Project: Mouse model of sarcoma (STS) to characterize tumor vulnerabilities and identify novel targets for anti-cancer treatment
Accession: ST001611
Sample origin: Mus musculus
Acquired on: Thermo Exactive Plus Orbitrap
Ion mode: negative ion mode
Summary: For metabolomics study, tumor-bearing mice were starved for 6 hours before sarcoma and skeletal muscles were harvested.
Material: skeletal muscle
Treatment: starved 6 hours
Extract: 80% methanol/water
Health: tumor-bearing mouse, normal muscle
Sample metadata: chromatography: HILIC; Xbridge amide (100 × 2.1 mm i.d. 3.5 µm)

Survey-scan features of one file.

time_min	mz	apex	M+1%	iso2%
7.82	582.075	8.7e4	-	-
7.82	622.083	6.4e4	-	-
7.84	547.120	2.3e5	-	-
7.84	459.031	2.2e5	-	-
7.84	216.028	2.1e5	-	-
7.84	441.033	1.7e5	-	-
7.84	476.958	1.2e5	-	-
7.84	235.129	8.9e4	-	-
7.84	394.955	8.8e4	-	-
7.84	143.035	4.6e4	-	-
7.86	415.005	3.4e5	-	-
7.86	129.765	3.2e5	-	-
7.86	747.132	3.1e5	-	-
7.86	801.068	2.8e5	-	-
7.86	517.037	2.4e5	-	-
7.86	218.947	2.4e5	-	-
7.86	487.100	2.0e5	-	-
7.86	599.019	1.9e5	-	-
7.86	260.011	1.8e5	-	-
7.86	402.011	1.8e5	-	-
7.86	535.047	1.6e5	-	-
7.86	337.000	9.3e4	-	-
7.86	518.068	8.7e4	-	-
7.86	529.117	2.9e4	-	-
7.86	150.042	2.5e4	-	-
7.88	341.026	3.4e5	-	-
7.88	384.037	3.4e5	-	-
7.88	356.037	3.2e5	-	-
7.88	203.067	3.1e5	-	-
7.88	136.964	2.7e5	-	-
7.88	639.015	2.3e5	-	-
7.88	281.004	2.3e5	-	-
7.88	129.019	1.7e5	-	-
7.88	236.948	1.7e5	-	-
7.88	234.941	1.5e5	-	-
7.88	160.962	1.4e5	-	-
7.88	451.050	1.3e5	-	-
7.88	341.014	1.2e5	-	-
7.88	220.984	9.4e4	-	-
7.88	557.008	8.5e4	-	-
7.88	219.175	8.5e4	-	-
7.88	220.971	6.5e4	-	-
7.88	349.018	6.0e4	-	-
7.90	173.009	2.4e5	-	-
7.90	300.991	1.7e5	-	-
7.90	625.937	1.5e5	-	-
7.90	435.060	1.5e5	-	-
7.90	232.014	1.5e5	-	-
7.90	400.063	1.3e5	-	-
7.90	460.099	1.0e5	-	-
7.90	216.036	9.8e4	-	-
7.90	168.999	7.9e4	-	-
7.90	659.028	6.7e4	-	-
7.90	156.028	6.5e4	-	-
7.90	178.960	6.3e4	-	-
7.90	458.012	5.5e4	-	-
7.90	818.595	2.4e4	-	-
7.92	293.486	2.7e5	-	-
7.92	587.980	2.6e5	31	16
7.92	392.904	1.4e5	-	-
7.92	213.124	1.1e5	-	-
7.92	298.046	6.8e4	-	-
7.92	601.140	4.7e4	-	-
7.94	346.119	2.8e5	-	-
7.94	331.128	2.6e5	-	-
7.94	508.191	1.7e5	-	-
7.94	375.154	1.6e5	-	-
7.94	341.109	1.5e5	-	-
7.94	175.073	1.5e5	-	-
7.94	405.092	1.3e5	-	-
7.94	776.159	1.1e5	-	-
7.94	203.104	1.0e5	-	-
7.94	143.108	8.7e4	-	-
7.94	286.103	7.8e4	-	-
7.94	339.019	7.0e4	-	-
7.94	432.090	4.6e4	-	-
7.94	527.956	3.4e4	-	-
7.96	291.131	3.2e5	-	-
7.96	387.165	2.3e5	-	-
7.96	452.050	2.0e5	-	-
7.96	302.101	2.0e5	-	-
7.96	614.105	2.0e5	-	-
7.96	303.051	1.9e5	-	-
7.96	189.088	1.5e5	-	-
7.96	674.031	1.4e5	-	-
7.96	216.099	1.3e5	-	-
7.96	197.022	1.3e5	-	-
7.96	346.139	1.3e5	-	-
7.96	151.075	1.2e5	-	-
7.96	164.039	1.1e5	-	-
7.96	604.143	1.1e5	-	-
7.96	270.037	1.0e5	-	-
7.96	399.248	9.6e4	-	-
7.96	298.114	8.4e4	-	-
7.96	227.053	8.1e4	-	-
7.96	427.057	7.3e4	-	-
7.96	332.104	7.1e4	-	-
7.96	268.984	7.1e4	-	-
7.96	187.109	6.7e4	-	-
7.96	533.149	6.2e4	-	-
